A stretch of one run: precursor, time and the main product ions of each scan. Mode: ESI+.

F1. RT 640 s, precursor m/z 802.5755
m/z (Th) = 135.118 239.233 275.198 276.204 313.276 314.280 333.204 493.389 497.308 507.407 551.285 587.469 605.473 641.465
Height = 17.1 17.1 14.4 24.1 55.8 17.1 38.1 17.3 100.0 25.6 22.8 19.7 16.3 16.1

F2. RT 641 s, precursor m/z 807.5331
m/z (Th) = 127.041 275.201 313.273 314.283 333.205 334.205 497.309 498.312 499.315 551.285 552.283 587.467 805.502 807.525
Height = 2.1 2.7 6.7 3.4 7.9 2.1 22.6 5.9 2.1 8.2 3.1 1.6 3.4 100.0

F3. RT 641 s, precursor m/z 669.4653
m/z (Th) = 149.130 269.175 313.274 314.283 413.222 493.386 507.405 508.407 565.245 566.245 651.454 655.527 667.311 669.459
Height = 14.2 22.5 100.0 14.2 26.6 20.8 85.0 20.2 35.0 26.7 25.1 18.5 60.4 14.2

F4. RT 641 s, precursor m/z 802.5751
m/z (Th) = 191.112 269.172 313.275 314.279 332.186 333.207 497.311 507.405 508.409 551.284 552.290 588.477 605.475 800.538
Height = 12.9 22.1 58.6 16.4 13.2 22.7 100.0 29.1 19.5 28.5 13.5 12.4 12.9 14.0

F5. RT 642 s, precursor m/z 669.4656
m/z (Th) = 126.054 269.177 313.275 314.275 413.217 493.391 507.403 508.411 565.248 566.244 651.450 652.453 655.523 667.311
Height = 11.8 15.4 79.2 26.0 24.4 14.1 100.0 18.9 26.0 24.4 16.3 14.8 23.4 37.1

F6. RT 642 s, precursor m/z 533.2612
m/z (Th) = 239.747 301.220 433.215 435.255 445.200 447.219 448.219 461.265 505.257 506.264 507.275 508.280 531.321 533.256
Height = 8.0 7.3 9.7 16.7 7.5 11.5 14.5 16.2 18.4 7.1 12.3 6.9 9.6 100.0

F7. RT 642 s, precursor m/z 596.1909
m/z (Th) = 494.152 495.151 496.156 497.158 550.181 552.175 553.174 553.244 554.255 568.189 570.181 576.496 593.283 596.186
Height = 60.2 20.6 17.9 9.0 12.5 11.0 8.5 24.3 14.6 8.9 14.8 17.1 13.7 100.0

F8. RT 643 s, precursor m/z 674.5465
m/z (Th) = 119.083 126.053 144.066 240.232 255.161 313.273 321.260 350.268 398.283 493.388 494.387 655.524 656.522 657.533
Height = 14.4 24.3 54.4 12.5 20.7 65.4 13.1 19.9 19.1 34.1 20.5 100.0 32.3 14.3

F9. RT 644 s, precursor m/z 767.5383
m/z (Th) = 195.138 239.236 269.175 275.200 313.274 314.279 349.239 413.213 507.404 508.408 587.466 605.483 651.446 749.521
Height = 9.4 10.3 19.9 9.4 100.0 27.0 14.1 22.6 99.1 35.1 16.5 15.5 11.0 11.7

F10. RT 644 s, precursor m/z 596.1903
m/z (Th) = 467.133 481.144 494.149 495.155 496.150 497.156 523.158 552.154 553.237 568.184 569.181 576.497 577.500 579.501
Height = 33.0 22.4 100.0 26.8 61.9 41.5 24.8 25.3 25.1 25.8 26.3 32.8 23.4 27.2

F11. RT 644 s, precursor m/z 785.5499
m/z (Th) = 275.197 313.273 314.278 349.235 367.246 495.293 496.290 535.290 547.429 587.465 588.473 605.476 606.479 767.534
Height = 24.9 100.0 28.9 24.3 29.4 19.0 11.9 15.7 11.9 42.5 16.9 59.9 30.7 14.6

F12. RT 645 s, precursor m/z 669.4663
m/z (Th) = 149.131 195.140 255.161 269.175 313.273 314.276 339.180 413.216 493.389 507.403 508.406 651.449 652.446 655.527
Height = 11.8 8.6 10.6 11.2 100.0 21.0 10.7 22.8 18.8 96.2 30.2 28.7 10.4 9.8

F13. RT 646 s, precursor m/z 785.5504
m/z (Th) = 259.210 275.203 293.212 313.272 314.275 349.237 367.248 495.293 507.401 535.286 587.467 605.478 606.480 607.474
Height = 19.4 27.4 16.4 100.0 17.5 28.8 23.1 26.5 13.1 16.2 28.0 59.5 16.2 16.6

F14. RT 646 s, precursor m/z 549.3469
m/z (Th) = 161.059 179.068 185.082 197.086 207.066 225.075 251.091 377.195 437.211 489.312 534.529 546.397 546.485 549.339
Height = 4.6 8.3 5.7 4.9 9.0 7.9 5.4 5.8 4.3 5.6 6.4 4.3 5.4 100.0

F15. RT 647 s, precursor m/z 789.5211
m/z (Th) = 135.118 136.081 175.151 215.173 313.274 314.277 367.245 495.294 507.405 535.285 536.291 605.477 606.482 789.513
Height = 5.5 4.6 3.7 4.5 12.9 7.5 4.5 18.6 3.9 8.5 6.4 4.9 6.3 100.0

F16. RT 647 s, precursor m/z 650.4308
m/z (Th) = 183.068 284.151 396.274 531.242 532.240 547.233 548.238 549.247 550.255 559.231 590.402 591.260 648.531 650.426
Height = 21.1 31.4 29.0 44.8 15.8 18.2 18.0 28.5 40.4 30.0 18.2 29.7 19.3 100.0

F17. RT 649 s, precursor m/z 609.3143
m/z (Th) = 449.236 476.220 477.229 494.265 521.251 522.259 523.268 524.272 539.263 540.267 549.248 550.253 551.258 609.306
Height = 7.5 10.2 10.6 6.0 6.2 7.4 18.1 6.8 19.0 6.5 53.0 23.4 6.7 100.0

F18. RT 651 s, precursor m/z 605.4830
m/z (Th) = 449.238 450.234 451.206 466.229 476.218 494.269 495.277 523.268 524.280 538.255 539.265 549.247 550.257 567.264
Height = 27.2 20.5 21.2 22.4 35.8 23.6 34.4 66.7 22.9 18.8 30.3 100.0 65.5 19.9

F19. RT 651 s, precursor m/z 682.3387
m/z (Th) = 491.206 493.257 521.253 537.249 566.287 567.289 568.300 594.167 678.454 679.281 679.478 680.428 680.476 682.331
Height = 31.5 29.8 37.2 29.2 100.0 40.7 31.2 61.0 31.5 33.8 81.6 33.8 56.7 77.0

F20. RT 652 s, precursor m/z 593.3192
m/z (Th) = 435.217 450.237 461.230 462.238 477.228 489.229 533.254 534.259 548.241 550.257 551.265 574.497 591.295 591.381
Height = 20.2 30.5 26.8 22.8 39.1 24.1 100.0 63.0 20.2 83.5 44.3 21.3 46.0 20.8

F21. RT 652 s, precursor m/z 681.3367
m/z (Th) = 493.259 537.244 549.246 550.259 565.278 566.288 567.289 568.302 594.164 678.456 679.283 679.478 679.539 681.329
Height = 12.9 14.5 10.9 10.8 12.9 49.4 22.4 20.7 11.0 11.8 15.8 21.0 12.8 100.0

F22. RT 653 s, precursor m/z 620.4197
m/z (Th) = 93.070 313.176 421.257 473.315 523.711 533.245 535.268 536.273 537.285 557.406 617.369 617.930 618.435 620.411
Height = 9.8 8.9 8.5 9.8 9.8 8.7 17.2 10.9 9.6 8.9 10.2 28.5 27.3 100.0

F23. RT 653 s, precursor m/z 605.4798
m/z (Th) = 407.226 435.244 449.227 476.217 477.269 521.237 523.271 538.263 539.267 549.249 550.259 572.465 586.502 603.396
Height = 25.1 27.9 38.5 30.7 53.9 32.0 68.9 31.0 86.2 100.0 69.3 25.7 27.3 32.9

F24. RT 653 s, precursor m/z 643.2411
m/z (Th) = 519.195 520.196 521.193 549.206 565.201 566.204 584.218 593.195 594.198 595.192 625.221 626.224 627.221 643.232
Height = 12.6 6.5 6.1 10.5 10.1 5.9 7.3 19.2 6.9 7.9 25.0 9.6 11.0 100.0

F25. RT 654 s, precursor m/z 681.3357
m/z (Th) = 201.135 311.297 491.201 493.263 494.259 507.244 537.241 552.263 565.285 566.284 567.293 568.284 678.447 681.330
Height = 12.7 12.6 12.0 24.3 12.6 12.1 13.9 14.2 24.1 72.1 27.3 11.8 17.5 100.0

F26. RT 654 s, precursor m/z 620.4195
m/z (Th) = 133.082 177.116 313.275 375.234 381.287 535.269 537.268 579.269 603.464 609.420 617.425 617.935 618.428 620.411
Height = 7.6 5.5 8.4 5.9 5.5 14.3 8.2 5.6 6.6 6.1 8.0 16.4 21.2 100.0

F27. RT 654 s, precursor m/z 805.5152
m/z (Th) = 117.071 121.108 204.090 233.187 296.165 313.272 333.185 366.135 497.308 498.311 729.356 803.474 803.535 805.506
Height = 6.4 6.1 12.9 8.7 6.8 12.9 7.4 6.2 27.4 10.2 7.4 6.3 7.9 100.0

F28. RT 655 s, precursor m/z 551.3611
m/z (Th) = 167.070 179.069 183.068 207.067 222.222 264.269 278.286 305.177 489.312 534.523 535.527 549.250 549.339 551.355
Height = 10.1 8.6 11.8 17.1 8.6 21.7 18.2 9.1 8.8 28.1 10.2 17.2 85.0 100.0

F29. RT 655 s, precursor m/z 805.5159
m/z (Th) = 204.090 313.274 325.164 332.188 333.204 497.308 498.305 549.261 550.265 652.447 709.465 744.483 802.492 805.505
Height = 8.1 12.5 7.2 8.0 10.8 22.2 9.2 10.7 8.8 6.8 8.7 11.6 8.5 100.0

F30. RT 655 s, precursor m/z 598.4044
m/z (Th) = 105.070 145.076 177.115 535.269 551.277 578.481 587.410 587.913 595.325 595.417 595.492 595.920 596.421 598.395
Height = 3.9 3.4 10.1 6.7 3.4 3.7 4.6 5.1 3.7 4.2 3.7 6.7 20.8 100.0

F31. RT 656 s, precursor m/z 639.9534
m/z (Th) = 519.206 549.209 550.261 593.191 595.254 625.224 626.229 636.392 637.247 637.300 637.389 638.305 638.402 639.945
Height = 22.2 13.9 13.8 27.0 16.5 100.0 17.9 14.3 18.2 68.9 15.8 28.4 21.2 21.0

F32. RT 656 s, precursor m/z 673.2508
m/z (Th) = 458.209 499.190 513.206 514.211 545.217 571.210 573.209 577.245 578.249 581.194 586.235 587.235 588.233 673.244
Height = 11.6 9.2 14.5 9.1 12.2 18.3 8.5 15.6 8.1 16.9 46.3 25.3 19.1 100.0

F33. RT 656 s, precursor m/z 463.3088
m/z (Th) = 157.049 159.073 168.079 261.048 351.180 397.348 428.756 461.373 461.431 461.555 463.303
Height = 2.3 1.6 1.4 2.0 1.1 1.0 1.6 1.2 1.5 1.2 100.0

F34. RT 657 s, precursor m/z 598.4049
m/z (Th) = 193.159 199.132 307.258 313.282 377.232 560.474 578.471 587.915 588.407 595.303 595.919 596.428 596.547 598.399
Height = 6.4 3.7 3.6 3.7 3.6 8.3 5.2 10.9 5.0 7.9 8.4 14.2 6.5 100.0

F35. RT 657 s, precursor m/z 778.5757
m/z (Th) = 278.287 280.278 282.275 296.294 297.300 314.307 548.500 566.514 584.527 585.526 602.535 603.538 604.541 778.565
Height = 12.0 9.5 13.1 43.7 16.7 10.1 10.3 16.6 28.6 17.5 100.0 48.3 13.6 42.0

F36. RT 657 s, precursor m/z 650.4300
m/z (Th) = 135.120 531.244 532.249 549.255 550.253 559.236 565.275 566.289 591.260 646.492 647.446 647.497 648.564 650.426
Height = 20.8 29.2 30.4 20.2 22.3 34.3 18.9 23.6 100.0 20.8 19.2 22.3 19.8 70.7

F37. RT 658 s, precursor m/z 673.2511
m/z (Th) = 458.207 499.191 513.205 515.208 545.217 571.210 573.209 577.244 581.195 585.226 586.234 587.235 588.234 673.244
Height = 10.1 8.7 17.6 8.3 14.2 16.0 8.9 14.2 11.0 8.4 42.4 17.4 19.2 100.0

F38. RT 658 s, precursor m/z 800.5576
m/z (Th) = 204.093 313.275 314.272 411.342 497.307 603.456 604.475 624.518 625.529 744.453 744.630 796.523 797.539 798.494
Height = 49.1 80.0 48.6 35.3 36.2 39.1 59.1 100.0 81.0 38.6 33.3 35.3 45.7 35.3

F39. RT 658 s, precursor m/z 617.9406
m/z (Th) = 109.066 291.187 350.715 534.374 535.277 593.352 598.438 602.484 603.459 609.418 609.936 614.368 615.318 615.446
Height = 28.8 42.9 31.3 29.3 34.8 29.8 28.8 35.9 49.5 28.3 47.5 27.8 34.3 100.0

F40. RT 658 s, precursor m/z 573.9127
m/z (Th) = 177.112 196.135 265.171 556.507 565.394 565.905 566.408 571.359 571.413 571.486 571.840 571.931 572.403 573.905
Height = 38.8 16.9 22.6 23.1 66.5 42.0 16.6 18.0 23.8 17.6 21.5 21.3 21.3 100.0

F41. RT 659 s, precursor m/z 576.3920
m/z (Th) = 133.085 366.335 439.757 450.777 465.242 467.262 551.267 556.506 565.388 565.896 573.426 573.906 574.404 574.518
Height = 43.3 22.7 21.6 23.0 32.2 27.2 21.6 36.9 63.1 34.3 30.9 74.7 100.0 35.4

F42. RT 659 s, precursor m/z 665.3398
m/z (Th) = 313.274 476.216 503.245 531.237 539.268 549.248 550.256 551.258 552.263 581.305 607.295 620.296 661.476 665.330
Height = 13.8 12.8 10.7 17.3 11.1 17.5 72.6 28.0 11.6 14.0 10.3 9.9 9.8 100.0

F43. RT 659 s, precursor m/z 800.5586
m/z (Th) = 146.125 183.069 288.190 313.273 365.222 497.303 516.346 603.451 624.518 625.508 746.596 798.513 798.575 800.550
Height = 6.4 6.3 7.5 14.2 6.5 14.6 7.9 13.9 36.5 13.1 6.4 6.5 6.6 100.0

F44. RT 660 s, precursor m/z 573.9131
m/z (Th) = 177.111 273.223 439.257 465.244 471.331 556.505 565.391 565.900 566.392 571.291 571.416 571.504 572.412 573.907
Height = 26.4 25.0 31.5 30.8 26.7 24.0 72.3 81.2 24.7 24.3 62.0 27.7 29.4 100.0

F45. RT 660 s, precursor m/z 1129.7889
m/z (Th) = 133.105 311.277 347.085 500.232 524.535 549.244 577.369 578.371 589.442 591.382 593.287 673.244 1125.829 1129.777
Height = 7.0 5.2 7.0 7.3 6.7 6.3 6.3 7.9 9.2 7.1 5.4 7.9 7.5 100.0

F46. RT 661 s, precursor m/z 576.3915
m/z (Th) = 124.081 144.076 177.113 188.101 254.142 465.253 467.264 550.259 565.397 565.900 573.907 574.409 574.516 576.386
Height = 1.9 1.7 1.8 2.1 1.7 2.0 2.0 1.9 4.7 4.4 7.4 7.3 4.0 100.0

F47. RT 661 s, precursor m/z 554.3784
m/z (Th) = 133.082 222.222 241.067 264.268 265.272 278.286 516.511 534.527 535.529 536.529 543.885 551.887 552.396 554.373
Height = 5.0 4.6 3.8 18.1 7.5 5.1 4.7 24.8 8.7 4.5 5.8 9.3 8.4 100.0

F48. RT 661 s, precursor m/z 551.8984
m/z (Th) = 133.084 222.222 264.268 278.287 279.288 516.519 534.523 535.526 543.381 543.882 549.245 549.345 550.345 551.891
Height = 19.1 19.9 77.5 42.6 16.4 15.5 100.0 39.8 16.4 25.5 16.6 67.6 31.8 43.5

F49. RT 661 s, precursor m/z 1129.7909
m/z (Th) = 177.112 184.077 223.116 262.116 313.280 439.222 550.330 577.367 638.350 822.581 1124.810 1125.831 1127.703 1129.778
Height = 7.9 6.4 6.0 6.6 7.1 5.6 4.1 7.4 4.2 6.9 7.0 10.5 7.9 100.0

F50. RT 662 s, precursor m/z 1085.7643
m/z (Th) = 185.125 378.222 503.342 578.823 591.398 604.462 649.525 655.184 886.297 1081.793 1082.802 1083.718 1083.762 1085.753
Height = 6.5 7.1 7.3 6.5 6.8 6.5 7.7 6.7 6.7 6.9 11.7 6.3 15.4 100.0

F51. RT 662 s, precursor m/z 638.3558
m/z (Th) = 448.226 461.233 475.252 476.251 491.280 517.258 518.263 559.270 560.272 587.271 596.337 610.354 611.357 638.348
Height = 4.1 5.4 6.4 5.5 3.7 6.3 5.2 9.5 3.6 3.8 3.5 13.4 7.4 100.0

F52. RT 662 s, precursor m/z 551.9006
m/z (Th) = 133.089 254.145 264.269 265.269 278.285 282.283 417.237 534.524 535.530 543.376 543.880 544.389 549.341 550.350
Height = 21.0 14.8 65.8 26.4 36.9 26.5 15.9 100.0 41.7 31.0 14.8 15.5 46.2 22.1

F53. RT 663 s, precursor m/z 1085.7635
m/z (Th) = 163.116 516.286 564.357 575.535 604.407 665.429 771.218 889.449 1080.786 1081.143 1081.800 1082.800 1083.759 1085.752
Height = 4.5 4.4 4.3 6.7 4.5 5.1 6.0 6.4 6.6 4.8 9.0 7.3 8.8 100.0

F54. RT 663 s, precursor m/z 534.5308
m/z (Th) = 155.104 177.112 219.115 277.041 293.093 433.195 447.217 506.231 507.280 531.326 532.358 532.471 532.860 534.536
Height = 7.9 13.7 6.8 6.7 8.6 6.5 8.6 8.9 7.1 10.7 100.0 13.2 73.5 11.5

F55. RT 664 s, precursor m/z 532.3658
m/z (Th) = 177.113 221.141 232.129 261.133 341.345 395.226 421.245 507.278 521.375 521.869 522.370 529.431 529.876 530.379
Height = 86.3 23.9 33.6 25.8 42.1 33.6 23.0 30.6 34.2 100.0 30.6 24.8 52.7 77.2

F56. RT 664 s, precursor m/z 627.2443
m/z (Th) = 207.216 266.136 280.157 313.275 356.074 371.102 494.182 519.243 531.232 539.195 567.216 568.219 569.210 627.235
Height = 5.3 9.2 4.3 7.5 5.4 6.1 7.7 4.8 4.7 10.1 26.3 15.1 19.8 100.0

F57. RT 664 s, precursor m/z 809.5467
m/z (Th) = 149.126 191.145 313.277 335.217 472.223 497.304 498.099 498.313 527.299 528.299 563.220 806.504 807.521 809.538
Height = 6.3 4.8 9.0 7.3 6.3 18.7 5.0 4.9 6.4 5.9 5.6 5.8 40.2 100.0

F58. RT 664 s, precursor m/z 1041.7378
m/z (Th) = 171.118 239.258 271.199 355.228 369.171 493.277 591.395 632.408 672.261 1036.774 1037.766 1038.773 1039.693 1041.727
Height = 3.7 3.3 3.3 3.4 3.3 3.3 3.2 3.2 3.3 4.3 4.5 4.5 9.4 100.0

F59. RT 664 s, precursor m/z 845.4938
m/z (Th) = 219.174 349.128 517.264 533.247 534.264 535.270 536.273 537.273 827.466 828.470 841.672 842.683 843.462 845.483
Height = 8.3 6.9 14.0 7.1 10.8 47.9 27.0 6.0 12.8 14.2 7.2 6.7 5.5 100.0

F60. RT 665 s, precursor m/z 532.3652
m/z (Th) = 133.086 177.110 210.118 221.136 278.283 406.249 521.372 521.863 522.374 522.892 525.281 529.879 530.377 532.358
Height = 4.9 2.7 2.1 2.6 2.8 2.4 4.7 5.3 3.3 2.2 2.2 4.4 5.9 100.0

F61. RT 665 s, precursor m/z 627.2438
m/z (Th) = 234.156 235.151 280.152 459.218 463.301 467.189 494.187 531.237 539.177 567.217 568.216 569.219 570.210 627.237
Height = 6.7 5.8 8.8 7.2 6.9 5.6 7.4 8.2 8.2 30.4 24.7 9.3 6.7 100.0

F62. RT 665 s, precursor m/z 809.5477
m/z (Th) = 204.087 257.180 317.180 335.212 475.323 497.309 498.310 553.289 554.303 632.523 805.503 807.452 807.519 809.537
Height = 5.6 4.2 4.1 6.4 4.7 17.4 4.2 6.5 4.1 4.2 4.4 3.9 15.8 100.0

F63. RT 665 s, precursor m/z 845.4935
m/z (Th) = 311.286 517.250 533.238 534.261 535.268 536.271 537.271 786.523 825.463 827.469 828.472 829.481 843.486 845.485
Height = 7.0 9.5 9.2 35.9 66.6 28.0 14.2 7.2 7.4 23.3 16.6 9.7 7.8 100.0

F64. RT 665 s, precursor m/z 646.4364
m/z (Th) = 205.085 223.100 234.147 256.132 280.157 281.158 302.136 320.149 472.263 534.303 584.396 586.405 644.414 646.429
Height = 9.1 16.6 15.7 9.6 16.5 8.3 7.8 14.6 8.0 9.2 12.2 8.1 85.3 100.0

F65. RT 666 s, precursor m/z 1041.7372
m/z (Th) = 139.084 223.969 477.306 536.281 546.361 560.394 565.353 591.389 1036.775 1037.762 1038.700 1038.787 1039.771 1041.724
Height = 2.1 2.4 2.6 2.1 2.9 2.6 2.2 4.7 2.3 4.9 2.3 2.1 2.3 100.0

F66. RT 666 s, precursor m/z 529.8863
m/z (Th) = 155.098 166.093 177.114 188.102 377.216 385.365 395.229 406.249 481.264 521.369 521.868 522.364 527.393 529.881
Height = 12.8 8.2 13.1 8.2 8.7 9.5 11.1 11.3 7.6 25.5 32.0 14.2 100.0 22.1

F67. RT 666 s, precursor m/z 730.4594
m/z (Th) = 260.163 288.156 300.161 306.170 328.150 346.168 560.314 610.411 612.417 670.427 671.432 672.434 673.440 730.449
Height = 12.2 9.0 10.7 15.3 15.2 16.0 9.2 14.3 8.6 18.1 9.6 9.2 9.3 100.0

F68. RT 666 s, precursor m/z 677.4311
m/z (Th) = 145.095 233.082 279.090 393.156 505.276 506.273 565.292 617.398 674.323 674.454 674.505 674.544 675.468 677.422
Height = 9.3 8.0 14.4 11.7 31.2 10.1 10.2 8.1 11.7 11.2 10.1 8.8 13.1 100.0

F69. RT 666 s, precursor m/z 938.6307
m/z (Th) = 184.098 185.101 226.143 228.151 291.197 365.250 434.287 478.303 483.200 591.380 672.522 734.526 935.674 936.538
Height = 80.1 14.6 100.0 8.5 11.7 8.3 6.6 6.7 6.5 6.2 6.7 14.1 7.2 7.2

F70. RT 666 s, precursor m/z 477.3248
m/z (Th) = 101.024 128.109 139.082 153.056 163.075 219.135 253.068 259.123 270.116 311.286 365.193 365.676 475.392 477.319
Height = 2.7 3.4 3.3 18.4 2.9 4.4 3.5 2.8 2.7 3.4 5.9 2.8 3.7 100.0

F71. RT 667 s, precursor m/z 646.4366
m/z (Th) = 205.087 207.135 223.095 234.147 274.145 280.154 283.114 302.135 320.148 321.146 584.388 586.406 644.412 646.429
Height = 8.6 8.4 10.3 13.5 7.9 9.5 8.3 8.2 7.6 7.8 7.8 11.5 91.8 100.0

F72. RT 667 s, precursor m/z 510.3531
m/z (Th) = 102.066 155.100 167.082 177.112 188.102 221.141 268.262 373.205 413.265 499.354 499.852 507.415 507.865 508.362
Height = 48.1 43.6 43.2 47.7 44.0 79.6 51.5 40.2 44.4 65.6 100.0 70.5 90.4 47.3

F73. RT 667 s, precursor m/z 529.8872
m/z (Th) = 221.140 232.130 252.085 276.153 341.344 395.230 395.733 396.224 421.233 521.370 521.868 522.367 527.392 529.887
Height = 13.0 17.3 15.0 13.2 22.6 36.4 11.7 10.9 12.1 78.0 23.3 28.1 88.2 100.0

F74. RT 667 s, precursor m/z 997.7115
m/z (Th) = 377.125 405.227 477.316 546.380 549.335 560.398 563.349 830.470 992.714 993.755 994.743 995.499 995.566 995.639
Height = 65.0 46.1 60.8 57.3 53.9 46.1 58.1 57.3 51.7 74.8 68.5 59.4 50.4 100.0

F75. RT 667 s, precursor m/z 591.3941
m/z (Th) = 109.101 163.149 244.217 262.252 461.238 473.246 479.262 533.260 551.260 554.459 572.465 588.476 589.448 591.386
Height = 5.6 8.2 5.1 6.5 8.6 5.6 13.1 7.0 5.3 5.9 6.0 5.3 27.8 100.0

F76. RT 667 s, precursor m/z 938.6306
m/z (Th) = 184.097 185.098 226.144 227.146 228.150 273.184 291.197 313.276 477.321 496.292 716.506 935.557 936.430 938.618
Height = 100.0 13.3 66.2 7.6 7.5 9.8 10.0 6.6 7.7 7.2 7.1 10.9 7.6 79.6

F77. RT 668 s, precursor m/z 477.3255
m/z (Th) = 139.085 149.130 153.055 154.058 171.066 184.101 193.047 197.079 253.067 311.294 365.192 475.399 475.491 477.320
Height = 3.5 3.0 15.0 2.3 3.0 1.8 1.4 1.4 1.7 2.0 5.6 2.1 1.6 100.0

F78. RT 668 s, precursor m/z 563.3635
m/z (Th) = 133.064 151.075 179.070 180.075 197.082 239.091 250.257 262.252 391.213 449.264 546.523 560.392 561.398 563.355
Height = 3.0 9.5 15.0 4.0 13.0 3.5 3.5 5.7 5.2 3.1 6.4 27.5 23.2 100.0

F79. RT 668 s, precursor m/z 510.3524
m/z (Th) = 133.084 166.088 221.137 254.141 373.216 373.711 384.238 499.352 499.853 500.360 507.411 507.865 508.374 508.440
Height = 48.0 54.0 34.7 34.3 42.3 30.7 33.7 100.0 80.7 58.7 39.3 38.7 52.7 65.7

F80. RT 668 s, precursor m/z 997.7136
m/z (Th) = 177.117 393.780 477.325 478.327 547.384 992.722 993.744 994.582 994.739 995.498 995.554 995.667 995.733 997.702
Height = 1.8 1.7 4.0 1.8 2.4 2.7 6.0 1.5 1.6 1.6 2.4 1.4 2.7 100.0

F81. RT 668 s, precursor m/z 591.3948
m/z (Th) = 136.072 334.246 335.259 367.129 461.246 479.261 552.269 572.464 572.540 573.527 588.417 589.391 589.449 591.388
Height = 5.5 4.8 4.5 6.6 7.3 8.0 4.5 11.2 8.4 5.0 5.8 8.4 11.2 100.0

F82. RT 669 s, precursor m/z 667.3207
m/z (Th) = 239.239 313.274 451.215 507.406 508.407 509.285 509.402 535.266 537.274 552.277 563.264 649.300 665.419 667.312
Height = 15.3 47.0 13.3 31.9 16.8 13.7 13.7 16.9 16.0 25.2 18.5 14.0 15.2 100.0

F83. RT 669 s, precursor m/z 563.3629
m/z (Th) = 151.076 179.070 180.072 197.081 262.252 279.087 391.208 448.267 451.227 452.232 546.523 560.391 561.394 563.356
Height = 11.7 31.0 10.4 16.1 20.4 6.2 12.6 12.9 7.1 6.4 12.6 60.0 31.5 100.0

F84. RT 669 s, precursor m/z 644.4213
m/z (Th) = 228.140 234.148 256.134 257.135 262.140 274.140 280.156 320.150 472.266 474.284 477.316 584.392 642.457 644.414
Height = 7.9 14.4 10.1 9.9 9.5 9.2 14.0 10.0 17.0 11.8 8.2 18.4 10.3 100.0

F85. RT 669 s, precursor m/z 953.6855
m/z (Th) = 107.088 477.310 477.348 495.441 534.261 562.772 563.341 791.533 895.836 949.544 949.721 950.586 951.620 953.675
Height = 1.6 2.8 1.6 1.9 2.3 1.6 3.8 2.2 1.7 2.2 4.7 2.2 6.7 100.0

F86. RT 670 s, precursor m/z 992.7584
m/z (Th) = 133.086 177.115 184.101 226.149 267.212 362.288 421.286 428.282 439.367 477.316 478.319 538.401 646.417 989.585
Height = 75.6 33.1 25.7 41.3 29.6 24.8 27.0 24.8 24.8 100.0 86.1 56.5 24.8 38.3

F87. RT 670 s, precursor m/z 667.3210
m/z (Th) = 269.180 313.277 390.201 451.211 503.253 507.406 508.404 535.269 536.270 552.277 553.276 565.246 664.578 665.487
Height = 78.5 65.6 54.6 75.5 88.4 93.2 100.0 76.7 55.8 76.7 74.9 55.2 49.7 48.5

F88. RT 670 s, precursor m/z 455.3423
m/z (Th) = 125.060 153.054 154.057 155.059 171.065 172.067 283.189 284.196 413.270
Height = 3.1 100.0 17.4 4.2 29.6 4.5 27.5 3.1 3.8

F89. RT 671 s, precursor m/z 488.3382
m/z (Th) = 109.103 123.118 155.097 177.107 191.123 288.166 345.361 351.199 433.442 434.432 477.337 477.838 486.357 486.457
Height = 42.6 44.0 44.5 36.6 29.2 29.6 28.7 44.5 46.3 44.5 100.0 70.4 39.3 34.3

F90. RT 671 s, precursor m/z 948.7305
m/z (Th) = 133.085 212.127 311.293 365.193 477.325 486.884 489.241 559.223 667.315 885.587 944.718 945.604 946.610 948.719
Height = 17.8 7.9 12.5 8.1 10.9 7.7 7.4 7.0 7.8 8.3 9.3 18.0 15.1 100.0

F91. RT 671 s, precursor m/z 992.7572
m/z (Th) = 133.084 143.088 160.991 177.114 184.094 365.200 477.317 532.489 537.395 560.387 749.337 989.554 990.536 992.745
Height = 55.2 26.8 29.7 34.7 31.8 26.8 66.1 38.5 30.1 47.3 26.4 41.4 28.9 100.0

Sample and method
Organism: Cyanobacteria
Mass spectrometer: maXis
Preparation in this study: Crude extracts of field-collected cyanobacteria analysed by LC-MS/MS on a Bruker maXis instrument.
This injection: method: maXis LC-MS/MS; material: field-collected marine cyanobacteria crude extract
Project: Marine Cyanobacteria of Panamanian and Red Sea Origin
